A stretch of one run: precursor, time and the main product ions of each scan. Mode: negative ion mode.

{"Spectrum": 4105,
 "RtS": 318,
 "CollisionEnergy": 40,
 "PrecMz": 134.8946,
 "mz": [83.8703, 87.0446, 92.0255, 99.9256, 134.8947],
 "ab": [17, 25, 205, 53, 999]}

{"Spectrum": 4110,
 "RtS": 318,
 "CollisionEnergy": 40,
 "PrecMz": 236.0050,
 "mz": [61.9882, 75.0087, 76.0125, 100.9338, 101.9339, 107.0172, 115.9209, 116.9211, 177.0920, 191.8497, 199.9722, 221.1509],
 "ab": [999, 59, 31, 74, 144, 47, 69, 196, 51, 86, 87, 314]}

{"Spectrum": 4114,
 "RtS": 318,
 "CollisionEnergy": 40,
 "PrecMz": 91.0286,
 "mz": [59.0137, 59.9671, 74.9907, 91.0285],
 "ab": [76, 61, 999, 34]}

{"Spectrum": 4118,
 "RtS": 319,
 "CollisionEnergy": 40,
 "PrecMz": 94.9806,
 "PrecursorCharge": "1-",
 "mz": [77.9696, 79.9570],
 "ab": [999, 37]}

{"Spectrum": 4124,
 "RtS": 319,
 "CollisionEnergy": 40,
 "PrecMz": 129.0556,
 "mz": [50.5168, 57.1057, 67.0186, 71.3762, 79.1182, 89.6748],
 "ab": [642, 798, 999, 711, 719, 666]}

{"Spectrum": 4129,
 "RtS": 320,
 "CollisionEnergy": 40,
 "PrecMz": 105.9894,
 "mz": [59.9963, 71.5267, 78.9590, 105.9895],
 "ab": [999, 33, 191, 89]}

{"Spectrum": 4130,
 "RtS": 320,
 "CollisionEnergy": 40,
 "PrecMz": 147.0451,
 "mz": [57.6088, 58.0821, 68.6431, 69.1779, 72.5441, 92.0500, 118.6551, 147.0456],
 "ab": [402, 405, 413, 391, 408, 413, 383, 999]}

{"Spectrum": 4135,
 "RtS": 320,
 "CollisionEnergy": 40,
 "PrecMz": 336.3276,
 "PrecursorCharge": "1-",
 "mz": [93.0612, 93.0678, 100.9338, 115.9209, 116.9282, 124.9916, 274.8817, 289.1663, 304.2534, 318.8879, 336.3276],
 "ab": [60, 61, 238, 251, 138, 196, 138, 58, 72, 173, 999]}

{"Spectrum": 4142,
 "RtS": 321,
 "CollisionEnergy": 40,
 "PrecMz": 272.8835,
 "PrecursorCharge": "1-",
 "mz": [61.9883, 99.9261, 116.9286, 254.8725, 272.8836],
 "ab": [82, 34, 999, 37, 325]}

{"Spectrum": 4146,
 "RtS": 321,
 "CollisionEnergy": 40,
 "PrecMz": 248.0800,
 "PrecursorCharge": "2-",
 "mz": [50.6876, 65.1118, 81.9778, 92.8660, 99.9261, 100.9336, 115.9210, 116.9290, 151.0403, 164.0720, 176.9945, 184.0020, 184.5053, 204.9974, 212.9491, 231.9784, 248.0806, 362.4163],
 "ab": [40, 41, 44, 50, 51, 57, 104, 75, 121, 56, 56, 999, 100, 49, 45, 45, 989, 46]}

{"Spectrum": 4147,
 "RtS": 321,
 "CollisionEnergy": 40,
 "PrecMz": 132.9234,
 "mz": [115.9210],
 "ab": [999]}

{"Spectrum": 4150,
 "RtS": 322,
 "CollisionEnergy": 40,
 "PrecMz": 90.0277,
 "mz": [67.2578, 68.6162, 90.0277],
 "ab": [49, 55, 999]}

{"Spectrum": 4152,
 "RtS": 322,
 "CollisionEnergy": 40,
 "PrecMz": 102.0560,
 "mz": [73.0294, 90.9332, 102.0559],
 "ab": [999, 236, 808]}

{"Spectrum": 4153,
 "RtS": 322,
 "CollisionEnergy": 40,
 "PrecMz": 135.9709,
 "mz": [109.9421, 133.0649, 135.9708],
 "ab": [999, 68, 670]}

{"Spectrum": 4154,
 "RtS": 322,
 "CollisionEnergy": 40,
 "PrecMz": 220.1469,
 "mz": [55.0390, 55.0444, 99.9258, 100.9336, 109.9341, 110.9415, 115.9205, 116.0508, 125.9298, 148.0532, 158.0806, 205.1236, 220.1476],
 "ab": [12, 13, 54, 12, 23, 10, 23, 26, 10, 73, 16, 306, 999]}

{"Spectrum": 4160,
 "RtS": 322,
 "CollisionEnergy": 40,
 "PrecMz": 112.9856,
 "mz": [68.9957, 91.7840],
 "ab": [999, 35]}

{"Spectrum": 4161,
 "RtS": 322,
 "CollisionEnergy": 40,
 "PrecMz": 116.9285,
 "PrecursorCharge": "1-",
 "mz": [100.9259],
 "ab": [999]}

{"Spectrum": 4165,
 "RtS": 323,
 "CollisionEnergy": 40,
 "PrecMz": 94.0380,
 "mz": [62.0430, 66.0431, 76.9701, 94.0379],
 "ab": [16, 25, 190, 999]}

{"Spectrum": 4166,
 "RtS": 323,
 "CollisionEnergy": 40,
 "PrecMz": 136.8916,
 "mz": [65.0012, 93.0346, 99.9255, 136.8917],
 "ab": [54, 50, 55, 999]}

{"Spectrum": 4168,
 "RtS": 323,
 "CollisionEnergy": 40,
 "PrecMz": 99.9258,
 "mz": [50.2270, 50.6984, 54.9410, 58.0297, 58.4205, 60.8763, 87.1252, 99.9259],
 "ab": [23, 23, 30, 38, 25, 23, 29, 999]}

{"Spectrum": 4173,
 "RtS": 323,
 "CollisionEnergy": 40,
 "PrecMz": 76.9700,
 "mz": [59.9671, 59.9852, 76.9700],
 "ab": [22, 8, 999]}

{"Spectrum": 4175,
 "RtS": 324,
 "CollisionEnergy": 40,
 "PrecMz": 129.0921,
 "mz": [54.2335, 76.3755, 90.6132, 93.3289, 129.0918],
 "ab": [187, 165, 162, 161, 999]}

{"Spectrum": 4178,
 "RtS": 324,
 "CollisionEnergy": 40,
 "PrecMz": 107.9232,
 "mz": [94.0129, 99.9258],
 "ab": [50, 999]}

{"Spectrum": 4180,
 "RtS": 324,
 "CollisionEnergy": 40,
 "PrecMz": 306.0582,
 "mz": [61.9882, 99.9260, 114.0247, 116.9288, 172.9078, 222.8877, 246.0663],
 "ab": [999, 77, 145, 350, 70, 68, 113]}

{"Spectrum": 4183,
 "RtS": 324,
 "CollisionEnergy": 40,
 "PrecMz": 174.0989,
 "mz": [75.0128, 98.0786, 111.0821, 156.0754, 174.0989],
 "ab": [319, 62, 126, 999, 652]}

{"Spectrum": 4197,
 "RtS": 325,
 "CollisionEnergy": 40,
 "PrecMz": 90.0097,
 "mz": [57.3497, 61.5790, 90.0098],
 "ab": [10, 10, 999]}

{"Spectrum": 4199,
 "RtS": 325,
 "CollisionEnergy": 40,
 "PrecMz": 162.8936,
 "mz": [101.0242, 116.9209, 133.0662, 145.8905, 147.0816, 162.8936],
 "ab": [14, 157, 68, 76, 37, 999]}

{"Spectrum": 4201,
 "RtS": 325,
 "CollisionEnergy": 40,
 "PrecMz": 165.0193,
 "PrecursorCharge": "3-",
 "mz": [72.0092, 73.0125, 92.0580, 104.0587, 121.0297, 147.0453, 148.0486, 149.0096],
 "ab": [197, 62, 32, 97, 73, 41, 999, 119]}

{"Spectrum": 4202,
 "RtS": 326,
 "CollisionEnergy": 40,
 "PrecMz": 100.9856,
 "mz": [54.0173, 56.9955, 73.0297, 76.8949, 90.0818],
 "ab": [645, 999, 649, 607, 634]}

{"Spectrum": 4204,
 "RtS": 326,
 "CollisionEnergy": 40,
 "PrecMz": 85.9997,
 "mz": [54.5697, 77.9672, 85.9997],
 "ab": [23, 25, 999]}

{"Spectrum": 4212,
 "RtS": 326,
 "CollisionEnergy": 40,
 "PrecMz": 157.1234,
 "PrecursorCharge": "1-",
 "mz": [115.9447],
 "ab": [999]}

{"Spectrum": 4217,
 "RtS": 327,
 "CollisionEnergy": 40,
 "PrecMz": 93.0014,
 "mz": [65.0397, 74.9907, 76.9878],
 "ab": [999, 421, 267]}

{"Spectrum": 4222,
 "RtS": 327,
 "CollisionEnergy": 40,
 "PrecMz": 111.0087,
 "mz": [65.9985, 75.0772, 83.0136],
 "ab": [999, 151, 197]}

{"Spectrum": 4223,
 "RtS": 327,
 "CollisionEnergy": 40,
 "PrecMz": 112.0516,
 "mz": [53.5772, 68.9953, 69.2012, 70.7510, 82.6888, 105.3793, 112.0516],
 "ab": [69, 81, 79, 99, 80, 90, 999]}

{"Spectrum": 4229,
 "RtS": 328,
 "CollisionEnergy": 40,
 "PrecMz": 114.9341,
 "mz": [71.0503, 86.0573, 97.9313, 114.9340],
 "ab": [22, 16, 327, 999]}

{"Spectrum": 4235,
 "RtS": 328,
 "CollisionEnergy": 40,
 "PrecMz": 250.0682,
 "mz": [61.9883, 79.9117, 116.9206, 117.9286, 166.0542, 178.0512, 187.0719, 234.1130],
 "ab": [999, 66, 126, 98, 236, 292, 344, 126]}

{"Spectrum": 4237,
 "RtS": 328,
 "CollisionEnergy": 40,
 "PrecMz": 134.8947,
 "mz": [87.0451, 92.0252, 99.9255, 134.8948],
 "ab": [23, 42, 36, 999]}

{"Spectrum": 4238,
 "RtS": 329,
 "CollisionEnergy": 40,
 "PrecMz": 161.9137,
 "mz": [115.9207, 161.9137],
 "ab": [999, 158]}

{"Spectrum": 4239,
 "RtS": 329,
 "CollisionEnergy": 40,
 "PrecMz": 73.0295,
 "mz": [71.3430, 73.0295],
 "ab": [18, 999]}

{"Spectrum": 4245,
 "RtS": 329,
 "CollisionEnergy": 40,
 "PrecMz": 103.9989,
 "mz": [50.2335, 58.2956, 60.0091, 64.0277, 70.4761, 84.0549],
 "ab": [912, 815, 999, 924, 912, 999]}

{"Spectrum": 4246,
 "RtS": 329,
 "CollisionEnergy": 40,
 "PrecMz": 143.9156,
 "mz": [55.0608, 99.9261],
 "ab": [241, 999]}

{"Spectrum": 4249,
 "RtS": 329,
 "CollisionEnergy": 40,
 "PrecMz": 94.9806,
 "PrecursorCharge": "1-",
 "mz": [77.9696],
 "ab": [999]}

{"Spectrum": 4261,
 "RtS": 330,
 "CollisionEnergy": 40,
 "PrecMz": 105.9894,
 "mz": [59.9964, 78.9591, 105.9895],
 "ab": [999, 281, 129]}

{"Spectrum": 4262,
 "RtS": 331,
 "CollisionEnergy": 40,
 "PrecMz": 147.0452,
 "mz": [67.0794, 145.1424, 147.0451],
 "ab": [467, 620, 999]}

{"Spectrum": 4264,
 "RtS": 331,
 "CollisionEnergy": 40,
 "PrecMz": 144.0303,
 "mz": [99.9259, 119.0143],
 "ab": [999, 217]}

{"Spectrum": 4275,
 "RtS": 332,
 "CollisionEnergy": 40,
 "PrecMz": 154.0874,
 "mz": [66.0098, 85.0044, 88.0007, 93.0457, 102.0305, 110.0610, 110.0707, 127.0262, 154.0873],
 "ab": [77, 522, 95, 54, 71, 39, 37, 932, 999]}

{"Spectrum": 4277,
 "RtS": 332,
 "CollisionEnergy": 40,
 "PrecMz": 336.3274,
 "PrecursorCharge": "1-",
 "mz": [100.9334, 115.9206, 116.9287, 119.9932, 124.9911, 205.2092, 274.8813, 318.8875, 336.3275],
 "ab": [106, 159, 84, 54, 69, 49, 182, 85, 999]}

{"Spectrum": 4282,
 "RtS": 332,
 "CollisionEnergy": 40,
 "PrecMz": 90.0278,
 "mz": [68.0864, 71.9107, 90.0276],
 "ab": [69, 69, 999]}

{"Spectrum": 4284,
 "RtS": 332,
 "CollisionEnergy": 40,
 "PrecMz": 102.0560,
 "mz": [61.5197, 71.1895, 73.0295, 76.7165, 89.5999, 102.0560],
 "ab": [252, 227, 832, 214, 224, 999]}

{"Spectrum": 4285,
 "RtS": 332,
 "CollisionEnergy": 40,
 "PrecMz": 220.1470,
 "mz": [55.0364, 55.0444, 61.9783, 99.9260, 115.9206, 116.0505, 148.0529, 193.9754, 205.1235, 220.1478],
 "ab": [16, 15, 9, 29, 11, 11, 71, 10, 311, 999]}

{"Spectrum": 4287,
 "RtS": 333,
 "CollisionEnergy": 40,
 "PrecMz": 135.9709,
 "mz": [80.9654, 109.9421, 135.9711],
 "ab": [110, 999, 573]}

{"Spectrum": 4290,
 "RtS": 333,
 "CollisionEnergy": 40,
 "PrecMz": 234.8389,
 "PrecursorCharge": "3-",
 "mz": [57.0343, 61.9883, 75.0088, 85.0296, 99.0087, 99.9257, 100.9336, 113.0242, 115.9207, 168.9600, 177.0917, 190.8491, 198.9709, 205.1240, 208.8597, 216.8611, 220.1471],
 "ab": [34, 33, 192, 159, 172, 56, 471, 70, 586, 55, 55, 555, 266, 40, 158, 50, 999]}

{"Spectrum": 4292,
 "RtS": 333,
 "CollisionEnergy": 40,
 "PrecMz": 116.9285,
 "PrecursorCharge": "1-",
 "mz": [100.9259],
 "ab": [999]}

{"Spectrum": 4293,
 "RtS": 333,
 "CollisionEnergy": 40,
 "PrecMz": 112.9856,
 "mz": [52.8507, 68.9958, 74.9581, 93.3704, 99.6599, 112.9854],
 "ab": [31, 999, 36, 32, 38, 33]}

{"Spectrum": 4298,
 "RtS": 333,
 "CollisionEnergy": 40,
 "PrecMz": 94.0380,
 "mz": [66.0346, 66.0431, 76.9701, 94.0379],
 "ab": [21, 24, 185, 999]}

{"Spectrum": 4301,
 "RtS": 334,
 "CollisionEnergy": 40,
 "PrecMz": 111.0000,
 "mz": [65.9985, 83.0142, 111.0001],
 "ab": [482, 143, 999]}

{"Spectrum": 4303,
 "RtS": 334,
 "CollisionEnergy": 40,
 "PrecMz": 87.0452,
 "mz": [78.9590, 87.0451],
 "ab": [70, 999]}

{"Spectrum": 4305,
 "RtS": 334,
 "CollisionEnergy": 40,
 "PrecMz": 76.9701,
 "mz": [59.9672, 59.9851, 76.9701],
 "ab": [25, 7, 999]}

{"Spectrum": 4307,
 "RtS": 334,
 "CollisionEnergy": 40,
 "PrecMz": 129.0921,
 "mz": [56.7772, 84.5549, 129.0920],
 "ab": [140, 148, 999]}

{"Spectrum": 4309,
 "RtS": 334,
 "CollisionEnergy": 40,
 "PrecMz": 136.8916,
 "mz": [65.0015, 93.0343, 99.9256, 117.0160, 130.1664, 136.8918],
 "ab": [43, 43, 47, 41, 28, 999]}

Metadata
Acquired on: Thermo Q Exactive HF-X Orbitrap
Preparation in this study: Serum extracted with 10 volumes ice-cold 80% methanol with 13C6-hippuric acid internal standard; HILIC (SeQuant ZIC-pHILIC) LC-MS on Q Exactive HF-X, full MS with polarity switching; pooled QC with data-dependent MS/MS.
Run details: method: negative ion data-dependent MS/MS; run type: pooled QC; chromatography: HILIC; SeQuant ZIC- pHILIC (150 x 2.1mm,5um); material: Blood (serum)
Title: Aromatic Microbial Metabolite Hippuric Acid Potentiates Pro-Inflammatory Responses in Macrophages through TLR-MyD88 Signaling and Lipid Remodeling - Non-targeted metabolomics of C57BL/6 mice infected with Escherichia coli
